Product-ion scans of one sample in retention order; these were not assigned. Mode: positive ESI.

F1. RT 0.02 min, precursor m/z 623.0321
393.971:26 413.975:15 415.972:19 455.987:17 475.994:23 477.988:44 540.007:97 541.012:12 558.016:40 623.033:100

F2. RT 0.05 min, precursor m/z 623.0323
393.971:22 413.975:14 415.971:16 455.985:19 475.996:20 477.991:37 540.005:100 541.007:12 558.019:33 623.032:97

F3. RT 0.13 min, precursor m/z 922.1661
301.140:100 302.147:13 319.154:2 342.163:2 644.015:5

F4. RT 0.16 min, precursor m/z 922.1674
245.088:3 301.049:4 301.141:100 302.143:16 303.134:5 319.148:3 644.015:4

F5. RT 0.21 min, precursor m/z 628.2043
149.019:6 227.049:4 301.140:100 302.138:14 349.058:9 350.056:4 625.044:11

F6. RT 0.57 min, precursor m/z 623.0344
351.963:12 393.973:18 413.977:19 455.988:22 475.997:24 477.989:42 540.006:100 541.003:16 558.019:32 623.032:100

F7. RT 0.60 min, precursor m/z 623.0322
331.955:11 393.969:21 413.971:16 415.971:17 455.988:20 475.997:23 477.990:38 540.005:96 558.016:33 623.031:100

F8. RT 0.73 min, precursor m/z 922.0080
291.075:2 301.140:100 302.102:4 302.145:11 644.005:17 645.019:2 922.022:25

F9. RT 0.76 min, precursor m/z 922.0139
291.061:3 301.056:5 301.140:100 302.146:21 303.036:3 303.152:7 319.150:3 643.992:10 644.999:3 922.009:30

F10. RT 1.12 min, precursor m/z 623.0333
331.956:12 393.968:21 413.978:14 415.976:13 455.987:18 475.995:21 477.987:38 540.004:100 558.016:33 623.031:100

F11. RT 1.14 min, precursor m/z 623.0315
393.969:18 413.978:15 415.972:16 455.987:23 475.993:27 477.988:39 540.006:100 541.007:12 558.017:34 623.031:100

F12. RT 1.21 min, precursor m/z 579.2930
295.819:5 301.101:15 301.139:100 302.133:12 305.966:3 368.018:4

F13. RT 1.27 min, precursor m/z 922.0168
301.141:100 302.144:26 303.151:3 343.171:2 479.339:2 643.883:2 643.993:7 922.017:23

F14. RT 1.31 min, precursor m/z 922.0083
301.140:100 302.141:19 319.114:2 644.006:9 645.009:2 922.005:21

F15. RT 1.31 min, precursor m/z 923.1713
301.035:3 301.142:100 302.149:18 342.153:3 357.231:2 643.983:2 644.023:3

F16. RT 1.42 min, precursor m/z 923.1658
301.140:100 302.144:18 303.136:3 596.927:3

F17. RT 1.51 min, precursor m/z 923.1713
175.117:3 301.054:8 301.142:100 302.142:20 303.143:5 320.124:3 342.138:3 393.882:3 644.010:3 677.962:4

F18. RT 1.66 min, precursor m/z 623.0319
331.955:12 393.970:25 413.979:15 415.972:15 455.990:22 475.995:24 477.989:39 540.007:100 558.017:38 623.033:95

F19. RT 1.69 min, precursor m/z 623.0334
393.970:21 413.973:15 415.968:11 455.986:17 475.994:20 477.988:37 540.007:100 541.008:10 558.019:31 623.033:94

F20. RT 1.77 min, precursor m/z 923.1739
181.164:2 301.045:4 301.139:100 302.144:28 303.151:4 342.305:3 539.088:3 576.871:3 604.750:3 644.004:5

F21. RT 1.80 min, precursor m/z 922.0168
301.039:4 301.075:5 301.140:100 302.137:18 303.118:3 303.139:3 643.971:3 644.023:14 922.016:29

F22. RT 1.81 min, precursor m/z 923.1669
301.066:7 301.139:100 302.093:4 302.131:21 303.142:4 342.164:3 355.977:3 644.004:6 789.975:3

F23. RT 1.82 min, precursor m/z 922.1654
301.139:100 302.135:11 303.130:3 644.005:4 644.069:3

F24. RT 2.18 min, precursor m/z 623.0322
331.954:16 393.968:24 413.973:14 415.971:15 455.986:19 475.995:24 477.988:38 540.007:100 558.015:35 623.032:90

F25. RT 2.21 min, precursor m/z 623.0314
393.970:21 413.975:15 415.975:15 455.987:22 475.994:24 477.989:39 540.005:100 541.007:12 558.018:34 623.030:100

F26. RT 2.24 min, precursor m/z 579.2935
136.062:5 285.005:5 301.065:11 301.141:100 302.141:21

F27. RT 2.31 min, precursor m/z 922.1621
301.023:2 301.073:6 301.142:100 302.070:3 302.141:18 303.089:2 303.151:2 342.150:3 644.011:4 789.963:2

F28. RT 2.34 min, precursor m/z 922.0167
301.062:6 301.141:100 302.141:19 342.115:2 643.921:3 644.012:8 922.007:22

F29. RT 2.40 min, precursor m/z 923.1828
299.049:3 301.087:9 301.138:100 302.101:3 302.142:16 319.155:2 342.171:4 454.073:2 677.966:2 790.009:3

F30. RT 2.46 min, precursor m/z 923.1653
279.101:3 300.989:3 301.069:18 301.141:100 302.088:5 302.143:22 303.144:5 342.165:7 644.025:10 644.986:4

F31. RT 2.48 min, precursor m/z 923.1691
301.068:32 301.138:100 302.013:4 302.047:4 302.081:9 302.143:19 303.153:5 305.066:4 323.022:4 644.018:6

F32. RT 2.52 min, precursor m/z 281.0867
108.046:26 124.088:31 149.024:100 150.027:9 156.012:21 186.032:6 204.044:41 205.046:5 213.113:12 279.089:7

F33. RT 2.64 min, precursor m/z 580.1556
226.027:3 301.071:100 301.137:18 302.075:18 302.145:5 303.071:7

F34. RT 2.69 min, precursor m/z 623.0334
331.955:12 393.969:25 413.975:14 415.973:18 455.986:19 475.994:21 477.987:39 540.005:100 558.018:31 623.033:100

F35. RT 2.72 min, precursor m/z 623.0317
393.966:18 413.975:12 415.972:14 455.984:18 475.994:20 477.991:41 540.006:100 541.010:13 558.016:35 623.031:100

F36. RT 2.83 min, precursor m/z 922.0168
301.062:6 301.139:100 302.144:19 303.148:3 530.939:3 644.010:8 645.027:3 655.649:2 714.120:2 922.018:36

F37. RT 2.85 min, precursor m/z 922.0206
257.224:2 301.074:6 301.139:100 302.138:16 303.144:3 342.149:2 342.171:3 514.994:2 643.979:4 644.011:6

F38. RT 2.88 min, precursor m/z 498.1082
126.024:5 138.017:5 182.043:5 196.068:6 197.034:4 197.081:100 198.082:10 234.075:11 277.035:18 278.038:6

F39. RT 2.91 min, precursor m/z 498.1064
126.023:23 181.086:6 196.082:22 197.083:100 198.084:14 215.107:7 234.083:19 275.121:9 277.043:24 301.137:6

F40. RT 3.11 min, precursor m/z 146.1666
133.016:100

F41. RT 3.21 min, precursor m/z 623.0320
393.971:27 413.977:18 415.973:14 455.988:19 475.995:27 477.987:38 540.005:100 541.011:12 558.014:33 623.032:91

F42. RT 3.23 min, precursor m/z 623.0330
331.954:13 393.971:21 413.977:13 415.973:12 455.985:19 475.993:25 477.989:37 540.006:100 558.017:33 623.033:92

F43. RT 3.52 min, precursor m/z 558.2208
126.022:100 157.100:48 208.067:45 211.148:77 213.165:37 317.229:52 335.240:69 337.250:52 460.257:52 462.270:50

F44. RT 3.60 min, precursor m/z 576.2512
126.023:27 147.120:33 171.113:28 208.062:60 209.130:27 211.146:27 227.146:43 301.139:100 335.239:34 337.248:29

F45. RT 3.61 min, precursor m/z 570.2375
129.105:10 149.022:7 243.128:6 393.209:6 411.250:8 534.205:12 536.210:6 552.229:16 553.210:8 570.242:100

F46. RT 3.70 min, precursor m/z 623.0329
393.970:24 413.978:13 415.972:15 455.986:20 475.994:22 477.989:38 540.006:100 541.011:12 558.018:35 623.031:98

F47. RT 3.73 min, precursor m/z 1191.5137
462.266:100 463.269:22 478.261:17 480.277:54 481.273:16 498.288:24 514.279:12 560.230:43 578.247:21 596.250:13

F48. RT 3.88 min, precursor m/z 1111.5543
337.255:16 460.253:31 462.265:100 463.270:33 464.286:51 478.258:51 480.271:45 496.273:36 498.279:39 514.285:32

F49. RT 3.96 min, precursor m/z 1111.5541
462.270:26 464.281:46 478.263:100 479.267:25 480.277:20 496.267:37 514.279:28 515.288:15 532.297:29 536.250:15

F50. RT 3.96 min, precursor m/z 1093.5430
337.252:10 462.266:100 463.271:24 464.279:34 478.260:16 480.276:45 481.281:14 496.273:9 498.288:33 516.298:13

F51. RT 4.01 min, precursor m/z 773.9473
337.251:15 462.265:100 463.269:30 464.267:9 480.276:44 481.279:13 482.277:4 498.286:28 499.290:9 516.298:11

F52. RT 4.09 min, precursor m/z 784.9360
337.252:17 462.265:88 463.269:33 480.277:40 481.278:11 498.290:20 520.273:22 538.280:100 539.286:31 540.281:11

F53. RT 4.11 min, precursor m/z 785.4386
337.248:14 462.265:89 463.271:29 480.277:41 481.275:11 498.288:21 520.271:26 538.278:100 539.285:30 540.278:10

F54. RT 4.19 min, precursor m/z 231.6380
126.024:100 128.023:11 131.082:13 155.090:12 157.101:13 159.119:21 199.146:15 211.148:17 213.166:19 227.179:11

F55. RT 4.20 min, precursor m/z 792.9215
337.249:19 462.265:100 463.269:26 464.271:12 480.273:37 481.283:10 498.286:15 500.215:12 538.279:15 554.244:7

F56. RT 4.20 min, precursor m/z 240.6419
107.088:13 108.015:20 126.024:100 143.085:13 145.104:21 171.121:13 183.117:15 199.148:20 211.150:20 213.167:14

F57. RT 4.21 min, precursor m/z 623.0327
393.972:25 413.978:17 415.973:15 455.986:21 475.992:24 477.990:41 540.006:100 541.007:12 558.017:38 623.032:90

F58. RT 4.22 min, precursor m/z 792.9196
337.256:20 462.266:100 463.270:27 480.276:45 481.285:11 498.285:13 500.217:9 538.282:15 539.288:7 554.252:7

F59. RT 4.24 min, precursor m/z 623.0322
393.970:21 413.975:15 415.974:15 455.986:18 475.992:23 477.988:39 540.006:100 541.007:13 558.017:36 623.033:99

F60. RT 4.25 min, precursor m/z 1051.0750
462.265:70 480.276:72 481.282:22 498.289:63 499.282:20 516.300:49 538.280:100 539.288:24 1031.610:18 1032.607:17

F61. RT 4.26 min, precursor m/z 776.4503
337.252:17 338.254:5 462.266:100 463.269:32 464.266:9 480.276:46 481.280:15 498.287:25 499.290:9 516.297:9

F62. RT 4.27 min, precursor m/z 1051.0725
462.265:67 463.267:20 480.279:52 481.285:21 498.286:69 516.298:42 538.282:100 539.286:28 1031.585:24 1032.600:23

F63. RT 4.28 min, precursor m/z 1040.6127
462.265:57 463.274:23 480.277:58 498.287:75 499.292:24 516.298:48 538.281:100 539.281:26 1031.593:45 1032.601:28

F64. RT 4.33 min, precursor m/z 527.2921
148.004:47 319.232:20 337.251:46 395.252:28 413.261:29 462.263:100 463.259:26 484.245:38 502.257:41 520.269:38

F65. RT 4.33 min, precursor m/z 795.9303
337.252:21 462.266:100 463.268:38 464.265:22 480.278:39 498.283:22 520.274:19 538.283:91 539.280:27 560.264:22

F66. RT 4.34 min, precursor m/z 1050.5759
462.267:50 480.280:52 481.278:15 498.289:45 516.301:40 538.203:15 538.279:100 539.280:26 1031.592:22 1032.604:14

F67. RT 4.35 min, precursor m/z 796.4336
337.252:20 462.265:100 463.268:26 464.259:11 480.274:31 498.287:22 520.262:14 538.280:78 539.284:36 560.265:17

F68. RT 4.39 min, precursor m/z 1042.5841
462.268:100 463.270:25 480.279:54 498.288:58 499.303:17 516.299:21 520.233:23 520.280:18 538.277:76 539.288:36

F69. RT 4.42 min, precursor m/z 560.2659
159.119:5 161.132:5 173.138:6 269.186:4 337.258:5 524.250:5 540.229:4 554.237:4 558.239:5 560.264:100

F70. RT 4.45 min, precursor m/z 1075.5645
462.259:48 463.270:13 480.281:30 498.284:16 538.288:57 539.283:22 540.283:16 560.267:100 561.267:34 562.262:19

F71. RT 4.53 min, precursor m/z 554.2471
148.004:10 253.192:15 255.208:7 281.233:9 381.302:15 413.275:9 457.321:11 475.347:9 536.242:17 554.245:100

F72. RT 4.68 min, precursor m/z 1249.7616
464.282:100 465.287:33 482.288:73 483.301:26 484.288:11 500.303:40 501.308:17 999.610:51 1000.605:30 1001.608:15

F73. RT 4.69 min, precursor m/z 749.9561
208.061:2 215.182:2 339.254:2 464.281:100 465.286:23 466.284:8 482.289:10 483.291:3

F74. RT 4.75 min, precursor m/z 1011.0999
462.262:14 464.282:100 465.290:24 480.277:14 482.291:51 483.302:16 500.302:84 501.307:27 522.285:85 523.288:30

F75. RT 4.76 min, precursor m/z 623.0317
393.970:25 413.977:14 415.972:14 455.987:21 475.993:24 477.988:39 540.006:99 541.011:12 558.019:34 623.031:100

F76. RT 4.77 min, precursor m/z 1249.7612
464.284:44 465.283:12 482.296:40 483.302:9 500.305:100 501.306:37 502.308:9 999.614:49 1000.611:25 1001.596:11

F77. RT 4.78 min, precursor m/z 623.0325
331.954:13 393.971:24 413.974:15 415.972:15 455.989:22 475.995:24 477.991:41 540.005:100 558.017:33 623.032:91

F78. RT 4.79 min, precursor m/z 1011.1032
462.267:25 464.281:100 465.279:22 480.275:25 482.292:53 498.289:30 500.302:83 501.303:25 522.286:82 523.291:20

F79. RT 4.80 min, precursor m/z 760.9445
299.056:17 339.267:12 464.282:100 465.289:47 466.286:17 482.291:24 500.309:16 504.277:27 522.289:86 523.294:30

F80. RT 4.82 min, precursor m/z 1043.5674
464.287:33 465.283:12 500.299:7 504.276:14 522.287:29 538.287:9 544.171:8 544.269:100 545.271:33 546.267:8

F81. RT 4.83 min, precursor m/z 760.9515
167.060:17 299.062:33 359.022:20 464.285:100 465.273:30 482.281:16 504.248:17 505.272:20 522.280:52 523.288:21

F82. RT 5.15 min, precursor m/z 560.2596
104.112:5 126.030:5 142.939:31 165.094:6 184.067:7 383.336:6 409.342:5 520.230:5 558.245:5 560.260:100

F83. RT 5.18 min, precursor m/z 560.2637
142.937:31 146.110:6 217.141:6 245.049:7 322.858:5 428.343:6 444.245:6 520.257:11 558.258:6 560.257:100

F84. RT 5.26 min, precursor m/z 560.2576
142.940:10 144.933:5 145.099:7 184.078:5 201.157:5 229.205:6 441.335:5 464.253:6 524.232:6 560.262:100

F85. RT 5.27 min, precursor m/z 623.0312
393.973:25 413.979:17 415.973:15 455.989:23 475.996:27 477.990:41 540.007:100 541.009:12 558.016:35 623.032:94

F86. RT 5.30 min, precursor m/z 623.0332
331.953:13 393.969:28 413.974:15 415.973:16 455.988:22 475.992:26 477.989:44 540.007:100 558.018:35 623.034:88

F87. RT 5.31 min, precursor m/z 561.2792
142.940:100 175.144:11 179.177:8 439.263:13 439.318:47 440.312:10 441.342:10 540.250:8 559.110:7 559.282:9

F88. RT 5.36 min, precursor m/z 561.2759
142.941:50 144.936:9 185.131:5 366.312:4 423.294:4 427.316:4 441.297:5 441.328:4 559.253:7 561.280:100

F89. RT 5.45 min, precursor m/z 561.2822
142.939:100 144.917:5 144.934:5 148.003:5 160.946:4 441.339:22 442.324:6 459.334:5 532.341:5 561.281:46

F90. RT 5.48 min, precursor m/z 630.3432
133.102:2 301.136:10 302.137:4 349.054:1 538.234:2 560.255:1 561.257:3 575.285:2 628.326:4 630.341:100

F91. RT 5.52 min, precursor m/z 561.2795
107.083:7 109.065:6 142.883:6 142.938:100 148.005:8 159.123:7 441.310:6 442.298:6 501.974:6 561.276:61

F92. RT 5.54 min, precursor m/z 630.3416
104.110:7 142.910:8 142.938:7 264.242:6 301.140:39 302.145:9 349.063:10 560.288:6 561.273:12 630.339:100

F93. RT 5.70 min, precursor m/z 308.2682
124.052:5 126.066:7 138.069:2 139.075:19 140.085:4 149.027:3 238.248:12 239.257:4 280.265:3 308.269:100

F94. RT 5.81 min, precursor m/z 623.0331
331.955:14 393.969:30 413.978:13 415.976:18 455.985:19 475.993:24 477.989:42 540.005:100 558.019:37 623.032:91

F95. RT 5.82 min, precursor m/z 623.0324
393.968:24 413.977:18 415.975:13 455.986:20 475.997:19 477.990:33 540.006:100 541.006:13 558.019:31 623.033:84

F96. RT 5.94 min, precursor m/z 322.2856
124.048:4 126.047:4 126.067:11 127.072:4 139.075:16 140.074:11 153.102:4 248.991:4 252.262:14 322.285:100

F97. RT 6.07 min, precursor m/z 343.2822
153.071:12 184.072:34 233.038:19 264.271:16 265.278:10 283.265:8 327.036:21 327.078:100 328.041:8 328.072:12

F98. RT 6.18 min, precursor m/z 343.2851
183.124:5 184.074:39 233.029:7 251.042:5 264.234:6 264.262:22 301.135:13 327.015:17 327.072:100 328.088:21

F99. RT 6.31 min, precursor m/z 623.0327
331.956:13 393.970:19 413.983:17 415.977:15 455.982:18 475.993:22 477.991:35 540.006:100 558.014:37 623.034:82

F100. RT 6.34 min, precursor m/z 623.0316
331.952:13 393.969:28 413.977:15 415.972:12 455.989:21 475.991:22 477.989:39 540.004:100 558.015:27 623.031:87

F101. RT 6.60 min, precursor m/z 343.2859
97.100:6 125.000:10 184.016:8 184.075:100 233.034:6 264.271:50 265.266:16 301.141:7 327.077:43 328.055:6

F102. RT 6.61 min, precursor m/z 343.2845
184.075:100 185.075:8 264.269:60 265.266:8 266.268:8 285.006:5 301.138:7 327.031:5 327.072:48 328.057:6

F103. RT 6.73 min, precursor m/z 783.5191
184.032:9 184.074:100 185.078:9 542.493:29 543.485:7 666.488:28 667.454:7 667.496:14 725.546:31 726.543:16

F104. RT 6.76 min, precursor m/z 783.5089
146.979:9 161.128:4 184.073:100 542.489:18 543.461:7 666.481:30 667.484:15 725.512:13 725.546:18 726.539:11

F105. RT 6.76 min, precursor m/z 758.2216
167.056:12 169.053:7 184.074:100 185.056:6 225.051:9 239.093:18 299.059:35 355.078:8 359.024:8 417.027:7

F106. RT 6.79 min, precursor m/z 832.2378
135.007:6 167.057:7 184.074:100 185.071:11 239.094:13 299.052:11 300.063:7 355.064:8 359.034:8 439.316:4

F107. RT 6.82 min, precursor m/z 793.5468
184.025:6 184.075:100 280.273:9 336.011:6 413.259:7 542.493:20 543.498:6 666.493:13 667.468:8 725.536:10

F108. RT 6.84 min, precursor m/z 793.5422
184.034:8 184.076:100 185.072:12 471.063:7 542.497:11 666.479:21 667.488:8 725.502:8 725.550:11 726.554:9

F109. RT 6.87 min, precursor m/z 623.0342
331.956:10 393.971:17 413.977:20 415.970:16 455.989:18 475.993:22 477.989:37 540.007:100 558.018:34 623.032:82

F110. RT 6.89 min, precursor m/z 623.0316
184.073:32 331.953:17 393.970:18 413.977:19 415.977:17 475.991:18 477.987:46 540.006:100 558.018:41 623.030:92

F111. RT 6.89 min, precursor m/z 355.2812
109.103:12 119.049:9 124.998:8 126.008:7 133.101:11 184.075:100 185.079:26 245.229:9 264.269:45 265.270:22

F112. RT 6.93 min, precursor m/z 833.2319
167.061:17 184.074:100 185.075:9 225.039:7 239.095:19 299.064:24 355.065:20 356.076:14 359.033:8 429.087:8

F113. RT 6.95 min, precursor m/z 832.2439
167.056:8 184.044:9 184.074:100 185.083:7 239.094:19 299.059:14 355.067:15 356.072:10 359.020:8 415.032:6

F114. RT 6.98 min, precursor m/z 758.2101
167.058:14 184.075:100 225.047:7 239.097:11 299.061:25 355.072:8 359.030:19 360.025:6 415.032:8 429.085:8

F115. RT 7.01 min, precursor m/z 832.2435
167.055:10 184.075:100 185.069:7 225.041:9 239.095:14 299.059:16 301.036:8 355.073:25 359.029:12 360.031:7

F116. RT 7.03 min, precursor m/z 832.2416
167.056:11 184.072:100 185.072:8 239.091:19 299.057:15 300.061:9 355.065:28 356.048:7 359.023:8 415.040:8

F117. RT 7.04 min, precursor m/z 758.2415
149.045:5 184.072:100 185.079:6 225.042:5 239.098:7 299.054:14 301.061:6 355.079:6 359.032:14 415.034:11

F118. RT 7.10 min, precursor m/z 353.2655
98.984:2 125.000:12 184.073:100 185.076:11 264.268:49 265.273:15 353.262:2

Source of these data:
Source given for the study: animalia
MS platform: maXis
Preparation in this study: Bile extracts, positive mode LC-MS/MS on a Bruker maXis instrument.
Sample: material: bile; method: positive mode LC-MS/MS, maXis
Data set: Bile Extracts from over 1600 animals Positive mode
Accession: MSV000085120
